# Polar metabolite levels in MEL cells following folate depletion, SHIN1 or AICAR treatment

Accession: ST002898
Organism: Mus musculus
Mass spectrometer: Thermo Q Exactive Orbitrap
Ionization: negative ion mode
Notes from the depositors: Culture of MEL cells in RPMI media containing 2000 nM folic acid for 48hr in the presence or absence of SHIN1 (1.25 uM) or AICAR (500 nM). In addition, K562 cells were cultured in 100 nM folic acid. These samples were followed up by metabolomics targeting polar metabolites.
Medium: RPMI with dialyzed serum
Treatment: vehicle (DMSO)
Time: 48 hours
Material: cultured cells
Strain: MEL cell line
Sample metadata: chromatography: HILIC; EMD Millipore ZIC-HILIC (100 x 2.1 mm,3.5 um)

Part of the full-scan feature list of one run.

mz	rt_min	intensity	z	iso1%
208.954	17.80	1.5e5	-	-
376.882	17.80	1.4e5	-	-
419.866	17.80	1.3e5	-	-
655.290	17.80	1.2e5	-	-
356.884	17.80	1.2e5	-	-
874.049	17.80	1.1e5	-	-
369.386	17.80	9.8e4	-	-
83.725	17.80	9.5e4	-	-
802.738	17.82	1.0e6	-	-
246.942	17.82	1.0e6	-	-
696.772	17.82	7.9e5	-	-
295.405	17.82	7.5e5	-	-
792.243	17.82	4.6e5	-	-
767.751	17.82	3.3e5	-	-
760.755	17.82	3.1e5	-	-
303.909	17.82	2.6e5	-	-
378.886	17.82	2.4e5	-	-
732.428	17.82	2.2e5	3	113
384.875	17.82	2.2e5	-	-
966.014	17.82	2.1e5	-	-
527.329	17.82	2.1e5	2	84
825.061	17.82	2.1e5	3	80
344.877	17.82	1.7e5	-	-
478.857	17.82	1.7e5	-	-
873.715	17.82	1.7e5	-	-
803.406	17.82	1.1e5	-	-
82.087	17.82	1.1e5	-	-
185.976	17.82	1.0e5	-	-
666.281	17.85	9.6e5	2	47
633.296	17.85	9.1e5	2	61
789.406	17.85	8.8e5	-	-
860.050	17.85	7.4e5	-	-
970.686	17.85	7.3e5	1	12
950.690	17.85	7.0e5	-	-
739.260	17.85	6.5e5	2	55
580.312	17.85	6.3e5	-	-
772.248	17.85	6.2e5	-	-
190.943	17.85	6.0e5	-	-
838.060	17.85	6.0e5	-	-
895.370	17.85	5.2e5	-	-
983.675	17.85	5.0e5	1	29
873.380	17.85	4.9e5	-	-
204.970	17.85	3.5e5	-	-
134.973	17.85	3.4e5	-	-
315.401	17.85	3.1e5	-	-
838.395	17.85	3.0e5	-	-
100.001	17.85	2.9e5	-	-
878.212	17.85	2.9e5	-	-
931.194	17.85	2.8e5	2	176
803.071	17.85	2.6e5	-	-
707.771	17.85	2.3e5	-	-
120.972	17.85	2.2e5	-	-
91.637	17.85	2.2e5	-	-
790.075	17.85	2.0e5	-	-
909.036	17.85	2.0e5	-	-
99.009	17.85	1.9e5	-	-
866.720	17.85	1.9e5	-	-
895.704	17.85	1.9e5	-	-
256.926	17.85	1.7e5	-	-
417.859	17.85	1.6e5	-	-
416.899	17.85	1.6e5	-	-
979.345	17.85	1.6e5	-	-
70.312	17.85	1.5e5	-	-
73.977	17.85	1.5e5	-	-
142.982	17.85	1.4e5	-	-
85.751	17.85	1.2e5	-	-
85.752	17.85	1.2e5	-	-
82.086	17.85	1.2e5	-	-
373.884	17.85	1.2e5	-	-
362.890	17.85	1.1e5	-	-
158.988	17.85	7.2e4	-	-
272.921	17.87	9.9e5	-	-
719.264	17.87	7.7e5	2	84
758.757	17.87	7.3e5	-	-
277.924	17.87	3.9e5	-	-
171.960	17.87	3.8e5	-	-
389.877	17.87	3.7e5	-	-
124.971	17.87	3.5e5	-	-
754.419	17.87	3.3e5	-	-
789.741	17.87	3.2e5	-	-
826.732	17.87	3.2e5	-	-
944.024	17.87	3.1e5	-	-
845.227	17.87	2.9e5	2	80
343.896	17.87	2.8e5	-	-
270.942	17.87	2.4e5	-	-
306.921	17.87	2.3e5	-	-
237.932	17.87	2.3e5	-	-
91.639	17.87	2.2e5	-	-
439.862	17.87	1.7e5	-	-
73.978	17.87	1.5e5	-	-
364.873	17.87	1.4e5	-	-
323.905	17.87	1.1e5	-	-
103.413	17.87	9.6e4	-	-
100.219	17.87	9.5e4	-	-
613.300	17.89	9.4e5	-	-
560.316	17.89	8.6e5	2	59
686.279	17.89	7.6e5	2	64
825.229	17.89	5.6e5	2	154
864.721	17.89	5.4e5	-	-
454.351	17.89	3.3e5	2	48
692.784	17.89	3.0e5	-	-
719.097	17.89	2.8e5	3	90
898.209	17.89	2.7e5	2	61
376.906	17.89	2.5e5	-	-
662.775	17.89	2.4e5	-	-
420.863	17.89	2.3e5	-	-
951.192	17.89	2.1e5	-	-
310.934	17.89	2.1e5	-	-
386.880	17.89	2.1e5	-	-
838.728	17.89	1.9e5	-	-
586.817	17.89	1.9e5	-	-
183.984	17.89	1.6e5	-	-
697.441	17.89	1.6e5	-	-
830.386	17.89	1.3e5	-	-
356.904	17.89	1.3e5	-	-
242.944	17.89	1.2e5	-	-
211.953	17.89	9.0e4	-	-
146.979	17.89	8.6e4	-	-
87.973	17.89	7.8e4	-	-
335.397	17.92	7.4e5	-	-
354.892	17.92	5.2e5	-	-
207.953	17.92	3.5e5	-	-
683.776	17.92	3.2e5	-	-
747.247	17.92	2.8e5	2	73
794.731	17.92	2.6e5	-	-
266.929	17.92	2.5e5	-	-
291.895	17.92	2.2e5	-	-
122.964	17.92	1.8e5	-	-
768.085	17.92	1.7e5	-	-
333.898	17.92	1.6e5	-	-
590.814	17.92	1.6e5	-	-
70.313	17.92	1.5e5	-	-
76.200	17.92	1.2e5	-	-
165.973	17.92	1.1e5	-	-
76.199	17.92	1.1e5	-	-
296.919	17.92	1.1e5	-	-
103.411	17.92	1.1e5	-	-
228.839	17.92	9.5e4	-	-
886.198	17.92	8.7e4	-	-
87.974	17.92	8.7e4	-	-
442.865	17.94	6.7e5	-	-
832.713	17.94	5.8e5	1	26
387.878	17.94	4.6e5	-	-
852.713	17.94	4.6e5	-	-
905.692	17.94	4.6e5	-	-
772.745	17.94	4.6e5	-	-
123.971	17.94	4.3e5	-	-
162.953	17.94	4.2e5	-	-
621.286	17.94	3.4e5	-	-
188.948	17.94	3.1e5	-	-
724.087	17.94	3.1e5	-	-
808.062	17.94	2.7e5	-	-
936.016	17.94	2.7e5	-	-
122.963	17.94	2.6e5	-	-
400.890	17.94	2.5e5	-	-
568.303	17.94	2.5e5	2	85
800.230	17.94	2.4e5	2	85
958.678	17.94	2.2e5	-	-
843.719	17.94	2.1e5	-	-
503.823	17.94	1.7e5	-	-
705.773	17.94	1.7e5	-	-
986.660	17.94	1.5e5	-	-
402.371	17.94	1.4e5	-	-
186.972	17.94	1.3e5	-	-
331.893	17.94	1.2e5	-	-
768.742	17.94	1.1e5	-	-
707.421	17.94	9.5e4	-	-
228.957	17.94	9.5e4	-	-
376.885	17.94	9.2e4	-	-
162.904	17.94	9.2e4	-	-
91.720	17.94	7.3e4	-	-
189.009	17.94	6.9e4	-	-
202.952	17.97	1.0e6	-	-
885.697	17.97	4.3e5	1	46
759.410	17.97	3.4e5	-	-
865.374	17.97	3.4e5	-	-
737.418	17.97	3.3e5	-	-
641.282	17.97	3.1e5	2	101
938.678	17.97	2.9e5	1	34
727.252	17.97	2.8e5	2	95
102.990	17.97	2.3e5	-	-
830.052	17.97	2.2e5	-	-
694.266	17.97	2.1e5	2	129
100.982	17.97	2.1e5	-	-
190.955	17.97	1.5e5	-	-
163.015	17.97	1.1e5	-	-
352.894	17.97	7.3e4	-	-
145.983	17.99	8.8e5	-	-
799.729	17.99	8.4e5	1	24
688.766	17.99	4.2e5	-	-
188.932	17.99	2.2e5	-	-
702.097	17.99	2.0e5	-	-
991.662	17.99	1.9e5	-	-
848.710	17.99	1.9e5	-	-
343.384	17.99	1.8e5	-	-
884.032	17.99	1.7e5	-	-
715.756	17.99	1.5e5	-	-
649.269	17.99	1.4e5	-	-
145.979	17.99	1.2e5	-	-
246.897	17.99	9.9e4	-	-
